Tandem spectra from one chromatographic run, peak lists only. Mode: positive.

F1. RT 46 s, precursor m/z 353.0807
113.966/27
208.880/22
228.885/29
230.950/21
252.909/25
254.029/24
259.905/22
269.200/27
313.786/22
320.804/21
345.021/25
346.392/21
351.214/47
353.079/100

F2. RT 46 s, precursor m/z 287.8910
172.863/88
174.901/54
175.127/56
190.880/64
190.912/70
207.137/53
208.045/71
208.889/89
218.880/60
237.996/54
241.134/71
246.863/81
282.887/100
286.148/53

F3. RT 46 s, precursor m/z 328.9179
93.070/63
105.041/67
107.091/56
149.063/59
157.085/53
183.099/100
191.060/81
196.963/66
197.077/58
202.877/57
209.084/54
211.069/54
289.013/54
327.144/99

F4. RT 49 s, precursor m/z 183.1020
97.970/19
99.084/11
113.966/14
123.046/11
124.995/11
125.069/12
130.055/12
140.052/11
155.113/11
159.971/10
165.051/11
165.094/14
166.123/10
183.101/100

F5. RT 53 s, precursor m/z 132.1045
86.099/50
87.104/25
97.033/23
113.065/26
114.098/8
118.047/32
132.106/100

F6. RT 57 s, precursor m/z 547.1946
179.005/8
188.071/11
201.006/7
203.089/8
208.142/8
233.078/13
233.097/13
234.083/9
234.110/7
261.105/7
293.042/9
337.108/100
338.112/57
367.116/8

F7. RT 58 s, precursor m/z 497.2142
136.080/5
185.082/14
197.082/5
223.094/5
267.058/5
272.065/5
299.134/5
300.073/7
309.750/6
337.108/100
337.184/5
338.109/15
416.212/6
462.008/5

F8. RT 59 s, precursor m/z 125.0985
84.962/52
92.064/62
97.033/27
97.071/32
106.045/24
107.088/34
110.975/28
120.029/48
123.040/26
125.099/100

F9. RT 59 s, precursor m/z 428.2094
109.030/20
114.094/100
115.096/24
146.877/21
149.062/29
197.082/38
199.148/19
220.056/20
223.011/26
267.123/18
268.167/22
270.104/20
329.204/19
426.141/19

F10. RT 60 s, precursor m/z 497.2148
173.157/5
185.083/14
186.087/7
201.111/5
247.107/5
257.137/4
267.116/5
285.140/5
298.103/6
314.054/4
337.108/100
338.110/26
339.150/7
365.142/9

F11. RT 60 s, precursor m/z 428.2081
99.080/13
114.093/100
149.060/43
159.084/13
220.757/17
225.111/18
229.017/14
233.084/14
247.004/13
257.089/15
267.003/14
308.084/13
347.126/13
405.114/13

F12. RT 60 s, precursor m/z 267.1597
105.042/42
111.084/42
125.086/51
133.110/53
136.075/41
151.091/46
173.099/40
209.115/63
217.207/42
233.157/42
245.049/48
249.177/48
252.015/41
267.158/100

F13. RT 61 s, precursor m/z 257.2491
98.974/33
118.045/36
163.075/100
163.116/38
167.075/32
169.980/33
194.979/32
216.028/39
222.195/35
225.153/34
239.134/35
239.150/71
239.186/39
257.248/42

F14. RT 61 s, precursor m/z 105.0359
90.022/24
105.038/100

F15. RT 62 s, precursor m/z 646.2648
149.062/100
150.067/34
167.069/11
232.008/11
237.115/10
285.080/10
304.188/14
315.125/49
332.149/29
335.150/11
337.108/36
408.149/11
417.097/13
493.072/12

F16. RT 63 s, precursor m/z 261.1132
105.036/52
121.066/47
127.055/52
132.105/60
133.112/53
141.088/56
143.109/50
147.082/48
161.099/49
169.015/48
198.148/55
239.093/53
241.116/60
261.115/100

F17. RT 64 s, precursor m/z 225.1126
114.091/20
127.073/18
137.065/19
143.088/18
149.094/30
163.037/20
165.056/17
167.116/17
173.097/18
189.131/22
200.978/18
205.079/18
209.163/22
225.111/100

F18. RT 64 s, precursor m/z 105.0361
84.957/15
99.025/27
105.036/100

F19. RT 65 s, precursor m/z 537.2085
114.096/22
199.061/20
223.097/24
225.110/27
226.121/23
236.150/16
253.086/16
256.035/17
325.181/17
337.105/100
338.110/21
350.102/16
365.141/18
515.105/20

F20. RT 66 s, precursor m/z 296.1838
85.073/21
105.038/16
114.096/29
136.075/19
136.124/18
141.095/19
145.917/24
162.000/23
163.067/20
181.160/20
182.170/19
183.100/100
208.088/24
219.112/16

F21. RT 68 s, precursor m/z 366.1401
97.043/35
105.032/33
117.114/31
165.074/40
169.092/30
187.047/30
206.023/37
233.080/71
279.083/44
322.137/31
325.119/37
341.372/37
352.964/31
366.140/100

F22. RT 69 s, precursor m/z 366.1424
99.122/27
151.097/28
175.137/36
183.101/41
192.094/27
194.094/27
203.058/31
205.101/31
233.081/42
233.106/37
266.124/35
299.051/29
346.134/34
366.141/100

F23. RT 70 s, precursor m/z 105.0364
92.997/27
105.036/100

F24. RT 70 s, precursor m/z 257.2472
105.035/57
123.121/50
138.136/50
141.045/55
160.993/100
215.018/55
215.062/55
216.061/53
217.095/53
239.149/72
241.029/51
241.162/78
248.094/61
257.247/84

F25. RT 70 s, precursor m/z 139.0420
93.066/25
94.074/36
97.068/50
97.958/22
102.968/23
111.047/71
111.088/51
112.077/42
114.987/23
115.030/25
115.051/28
120.053/42
125.019/41
139.041/100

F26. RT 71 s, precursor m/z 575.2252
91.007/20
188.071/19
233.078/20
261.114/35
262.111/44
335.008/19
337.108/86
338.108/28
365.138/100
365.225/23
366.140/36
414.158/22
419.051/21
434.079/25

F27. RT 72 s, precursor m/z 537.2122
160.106/8
165.201/9
191.106/9
213.116/9
221.082/10
223.096/9
225.115/16
233.069/8
263.100/8
269.095/9
333.111/9
337.107/100
338.109/30
365.140/17

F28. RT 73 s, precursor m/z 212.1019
98.999/6
105.035/33
105.056/8
111.082/7
114.098/6
127.111/6
129.057/6
149.063/100
150.064/11
163.039/7
165.060/6
166.092/7
167.074/7
195.123/12

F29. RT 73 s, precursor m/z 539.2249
149.099/11
225.112/22
229.159/11
237.080/12
295.094/11
337.109/100
338.109/24
351.192/12
381.110/12
387.098/15
423.146/11
441.071/12
455.197/11
464.117/13

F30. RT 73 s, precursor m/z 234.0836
105.075/65
110.983/45
111.077/63
122.100/43
135.084/57
141.088/57
144.000/63
149.060/36
183.137/64
193.049/51
197.010/42
199.100/50
211.939/40
234.083/100

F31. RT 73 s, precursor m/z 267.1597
99.041/41
117.096/44
123.082/40
132.108/41
180.090/47
181.154/41
207.097/69
209.124/44
235.033/40
248.042/41
249.157/46
249.186/42
250.131/43
267.157/100

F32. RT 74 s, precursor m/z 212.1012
89.021/7
91.103/8
99.043/8
105.037/25
125.062/8
125.987/7
132.112/8
149.063/100
149.093/13
150.064/27
151.111/7
163.085/7
171.070/7
195.101/7

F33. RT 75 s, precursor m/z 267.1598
85.104/32
105.034/31
105.089/27
109.106/35
139.083/28
151.154/40
163.090/33
188.077/27
191.087/31
192.078/29
239.073/30
243.998/26
251.072/26
267.157/100

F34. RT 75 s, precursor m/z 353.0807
160.023/48
163.080/56
165.094/42
177.142/40
183.097/47
192.081/46
199.066/41
224.083/42
281.129/45
317.073/41
320.171/43
333.194/50
351.216/100
353.085/77

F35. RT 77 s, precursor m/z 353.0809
115.098/25
155.090/25
164.082/30
183.101/36
239.070/32
265.009/25
272.097/26
283.179/24
313.061/25
325.080/28
331.194/25
351.108/25
351.207/43
353.079/100

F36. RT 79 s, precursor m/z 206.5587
105.033/100
139.978/52
152.075/56
155.110/62
160.995/50
166.171/50
169.090/90
170.065/58
171.104/95
179.111/48
187.102/51
189.081/57
195.051/52
204.007/48

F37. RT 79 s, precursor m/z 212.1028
98.974/5
100.076/10
105.036/38
106.041/7
121.110/5
125.060/6
127.052/5
141.090/5
149.062/100
150.065/15
151.044/10
152.070/5
163.037/5
167.070/5

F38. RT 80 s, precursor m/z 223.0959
86.095/43
119.060/32
124.085/40
136.942/44
161.101/36
177.100/33
182.986/32
185.068/46
203.066/36
205.122/49
207.077/45
207.114/39
211.055/32
223.099/100

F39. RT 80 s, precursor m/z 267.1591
84.939/54
110.083/67
127.075/65
132.112/78
154.060/74
163.146/65
197.175/53
209.124/76
215.132/52
225.064/56
239.157/60
249.183/57
251.202/71
267.157/100

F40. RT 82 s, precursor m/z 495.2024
133.049/13
162.872/7
185.082/23
197.033/8
197.083/8
236.080/7
271.721/7
281.101/11
283.180/7
299.113/10
337.107/100
337.145/14
338.110/35
339.110/14

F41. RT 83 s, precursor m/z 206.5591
98.070/36
105.039/50
125.057/39
140.056/43
146.064/100
149.097/43
151.096/39
153.089/38
160.993/37
171.107/37
188.067/39
188.087/37
195.048/48
197.010/39

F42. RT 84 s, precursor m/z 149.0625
105.036/21
106.043/2
106.871/2
113.060/2
119.023/2
128.960/2
130.009/3
130.093/3
131.056/3
131.140/2
131.973/2
132.009/3
144.982/3
149.062/100

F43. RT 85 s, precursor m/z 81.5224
79.019/100

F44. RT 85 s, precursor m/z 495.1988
145.953/7
160.995/7
185.082/23
201.068/6
209.087/7
209.121/7
210.088/7
227.098/8
239.092/6
249.067/7
287.029/7
297.129/7
337.107/100
338.112/33

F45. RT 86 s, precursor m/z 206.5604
95.087/48
105.036/100
112.109/55
146.075/48
151.076/68
151.118/62
155.110/50
160.995/52
163.037/48
165.094/52
181.074/52
188.071/62
195.051/52
203.074/54

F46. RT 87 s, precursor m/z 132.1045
86.097/50
87.101/13
103.945/15
110.018/12
111.023/11
113.061/13
113.964/9
132.104/100

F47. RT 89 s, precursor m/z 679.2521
164.084/5
337.109/38
338.107/16
365.139/100
365.199/5
366.142/20
415.146/4

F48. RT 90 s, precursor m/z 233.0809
123.087/9
139.076/11
155.001/10
179.113/19
181.128/14
196.887/11
199.096/10
203.063/10
204.019/13
216.066/12
218.081/10
219.036/11
220.061/11
233.080/100

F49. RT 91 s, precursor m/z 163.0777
97.993/28
99.081/23
100.963/18
105.034/58
106.043/16
123.084/42
130.050/29
131.047/22
132.940/17
135.087/30
137.098/19
139.992/19
161.038/26
163.080/100

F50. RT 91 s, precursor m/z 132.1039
75.037/10
86.099/38
87.101/8
88.067/14
89.058/10
91.043/13
97.031/12
111.022/17
112.020/18
119.036/6
126.967/8
130.118/14
132.105/100

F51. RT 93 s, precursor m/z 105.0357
84.959/15
95.048/21
95.075/23
105.037/100

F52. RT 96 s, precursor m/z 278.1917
105.035/26
113.879/21
119.088/28
139.081/27
163.035/21
167.064/20
195.107/20
204.096/25
220.117/20
225.149/26
233.134/40
239.188/23
268.075/42
278.192/100

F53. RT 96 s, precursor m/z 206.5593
81.092/34
105.036/100
106.039/27
119.084/27
156.040/31
160.997/27
165.094/30
167.072/26
172.063/26
179.002/26
187.095/45
187.148/26
195.054/26
197.012/72

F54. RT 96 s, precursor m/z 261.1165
95.052/19
99.049/21
102.091/22
137.058/22
153.131/20
165.102/23
165.135/19
171.042/21
207.134/36
210.126/19
242.177/30
243.125/21
245.186/18
261.120/100

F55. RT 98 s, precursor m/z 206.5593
104.965/76
105.039/100
121.105/50
123.049/57
123.087/46
128.951/47
158.065/46
171.099/95
179.004/48
183.032/72
188.074/59
189.095/59
195.055/63
196.074/57

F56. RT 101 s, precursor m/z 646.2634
140.048/11
149.063/100
149.087/14
150.061/29
203.137/13
234.050/10
265.828/11
292.059/13
315.125/48
316.127/33
332.152/24
337.107/51
492.083/13
551.385/12

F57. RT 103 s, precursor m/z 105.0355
77.045/24
105.035/100

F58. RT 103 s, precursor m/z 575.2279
105.036/15
149.062/15
225.114/19
227.092/26
233.082/35
261.113/22
277.108/16
337.106/100
337.151/20
338.104/32
365.138/67
366.143/54
391.141/17
416.118/16

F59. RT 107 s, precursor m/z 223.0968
97.069/8
102.043/9
105.035/9
118.863/8
140.129/8
147.089/9
163.998/9
167.957/8
174.011/8
175.037/10
181.090/8
200.055/11
212.070/8
223.096/100

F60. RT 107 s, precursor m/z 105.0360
75.996/27
103.057/31
105.037/100

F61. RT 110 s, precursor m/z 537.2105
105.034/4
149.057/4
167.116/4
188.127/6
191.087/4
223.102/6
225.111/19
255.107/4
269.102/5
337.107/100
338.109/24
339.111/16

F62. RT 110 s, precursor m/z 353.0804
105.036/57
177.103/54
192.105/54
207.171/53
252.075/45
268.073/56
273.095/46
283.156/44
295.097/59
299.161/44
333.169/44
337.241/100
351.205/49
353.081/86

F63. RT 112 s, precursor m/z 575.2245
137.068/12
149.060/14
163.039/13
165.079/14
175.114/13
188.134/13
223.106/13
233.080/20
261.112/28
326.131/15
337.107/46
355.164/15
365.136/100
555.140/13

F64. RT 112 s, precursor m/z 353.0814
85.032/64
118.088/56
136.085/64
149.135/72
153.060/77
169.015/63
206.088/64
235.009/73
239.128/59
275.231/62
276.099/64
306.147/64
351.218/70
353.079/100

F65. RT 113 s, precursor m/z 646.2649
90.954/7
149.063/100
149.101/11
150.065/12
255.117/7
275.119/8
315.125/37
328.116/7
332.153/25
333.158/9
337.109/12
342.169/10
411.150/8
459.521/8

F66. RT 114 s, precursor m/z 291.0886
107.052/21
119.050/15
123.048/62
130.055/15
139.042/100
147.044/16
161.062/32
165.057/38
167.064/15
169.045/16
180.115/17
181.066/16
207.073/23
291.093/56

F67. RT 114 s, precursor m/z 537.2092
83.881/8
149.063/7
190.111/6
223.100/15
225.113/7
242.145/6
292.097/8
315.133/7
337.107/100
338.109/20
365.138/9
367.124/7
387.142/6
417.174/7

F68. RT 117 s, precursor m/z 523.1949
132.100/9
185.082/14
201.102/8
209.082/20
244.082/9
267.162/8
293.086/9
302.201/8
310.138/8
315.133/9
337.106/100
338.110/36
366.137/8
409.040/9

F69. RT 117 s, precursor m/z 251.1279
90.059/23
105.032/24
107.087/21
161.136/19
171.117/33
189.089/26
191.034/29
209.127/19
216.095/26
217.084/19
221.079/24
223.090/22
247.035/19
251.129/100

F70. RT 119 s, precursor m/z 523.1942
137.063/8
164.082/8
185.083/12
187.102/7
208.877/7
209.079/22
281.099/7
321.139/8
337.106/100
338.112/32
339.115/8
339.142/10
365.121/8
485.355/14

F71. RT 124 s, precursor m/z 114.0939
96.085/9
97.069/8
97.104/5
105.056/7
114.094/100

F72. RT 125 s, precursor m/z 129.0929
83.087/87
83.109/12
111.082/54
120.029/30
129.095/100

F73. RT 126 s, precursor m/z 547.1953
85.065/10
105.041/9
144.131/9
163.079/15
185.085/11
187.099/11
204.121/16
233.082/22
251.128/10
332.817/10
337.109/100
338.111/27
343.150/12
365.136/15

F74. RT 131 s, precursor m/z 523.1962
120.863/6
139.076/5
166.056/6
181.056/6
209.080/12
235.928/6
257.102/6
337.108/100
338.113/22
339.112/6
340.150/5
365.135/6
416.119/8
508.221/5

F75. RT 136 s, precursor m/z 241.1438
81.071/20
95.050/20
105.036/19
138.889/18
149.099/31
155.073/19
164.084/27
169.054/21
183.105/28
207.104/36
223.137/35
225.148/25
239.123/19
241.143/100

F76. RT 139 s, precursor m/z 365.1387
110.089/8
136.083/7
139.116/7
140.119/7
209.075/7
219.077/8
243.102/8
254.086/7
265.242/7
269.840/7
331.198/9
342.673/8
363.180/11
365.138/100

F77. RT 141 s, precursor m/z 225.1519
95.089/67
123.084/50
123.118/100
125.062/42
140.050/62
147.090/70
151.152/53
155.072/90
165.130/53
168.083/46
181.051/72
203.066/42
207.143/87
209.082/65

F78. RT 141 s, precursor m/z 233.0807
119.093/19
149.099/30
171.003/18
189.133/16
194.053/50
199.102/23
207.139/17
209.064/17
211.089/19
212.078/21
213.081/18
217.139/16
222.086/54
233.082/100

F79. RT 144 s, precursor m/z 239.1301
99.046/44
123.078/41
142.179/46
144.126/41
149.063/44
163.078/100
165.086/43
168.055/44
180.081/45
197.055/47
205.131/65
215.082/46
218.078/42
222.127/49

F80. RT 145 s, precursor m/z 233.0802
116.015/18
156.112/19
169.036/17
178.011/17
179.005/17
180.115/17
180.217/18
181.045/18
188.047/18
209.067/17
215.133/34
217.157/18
226.106/16
233.079/100

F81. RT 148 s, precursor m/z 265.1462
99.081/7
111.046/11
124.088/7
133.066/7
145.099/11
147.123/10
155.110/10
158.077/15
159.080/15
160.126/9
193.089/15
247.134/13
256.083/7
265.146/100

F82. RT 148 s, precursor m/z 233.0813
95.085/17
121.073/19
141.100/17
151.111/17
172.089/19
175.119/17
181.033/17
199.137/32
204.073/17
209.122/19
214.072/17
214.145/38
215.132/28
233.083/100

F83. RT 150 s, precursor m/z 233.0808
101.125/17
125.099/23
166.169/18
167.046/17
173.067/21
179.106/17
197.139/21
214.146/37
214.928/17
215.091/22
215.130/20
215.151/33
217.124/18
233.079/100

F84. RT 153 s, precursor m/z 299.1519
102.094/58
149.062/73
173.098/42
185.096/32
187.077/44
203.070/57
203.108/41
245.119/100
246.125/38
265.145/49
281.144/36
297.167/76
297.228/46
299.148/35

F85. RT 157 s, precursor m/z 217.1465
97.103/20
105.036/13
107.087/17
125.101/21
126.102/9
131.122/11
143.055/10
165.053/10
173.081/11
173.135/14
174.068/12
183.101/16
201.116/18
217.148/100

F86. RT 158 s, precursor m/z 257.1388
109.073/13
129.091/13
135.083/20
141.093/22
146.063/13
151.047/15
163.080/32
199.099/25
206.094/16
221.118/16
221.148/21
222.119/18
239.142/18
257.139/100

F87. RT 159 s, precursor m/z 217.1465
91.055/17
111.047/27
125.098/25
141.070/18
144.060/16
155.109/16
160.990/26
183.106/27
195.084/17
197.020/18
199.098/23
201.120/41
205.094/23
217.145/100

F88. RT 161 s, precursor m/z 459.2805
86.062/39
89.061/60
133.087/64
177.114/58
177.158/35
206.103/52
233.077/52
241.153/35
267.158/45
297.136/54
306.143/37
311.165/35
407.201/62
459.278/100

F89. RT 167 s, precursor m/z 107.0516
80.890/9
101.019/13
105.077/11
107.051/100

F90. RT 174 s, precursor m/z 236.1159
104.059/27
105.071/20
109.067/25
122.072/24
141.093/23
142.067/19
159.069/79
160.077/25
191.148/42
192.994/22
197.078/20
203.092/25
219.103/100
236.115/40

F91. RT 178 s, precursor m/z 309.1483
99.049/14
125.100/20
135.085/13
147.124/12
155.109/20
161.063/16
211.167/15
227.061/12
263.083/14
275.163/13
291.130/14
293.214/17
307.155/27
309.147/100

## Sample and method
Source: Homo sapiens
MS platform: maXis
Preparation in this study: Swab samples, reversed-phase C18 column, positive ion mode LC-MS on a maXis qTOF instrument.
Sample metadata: material: swab, nose; method: C18 column, positive mode, maXis
Dataset: Surferbiome Morocco
Repository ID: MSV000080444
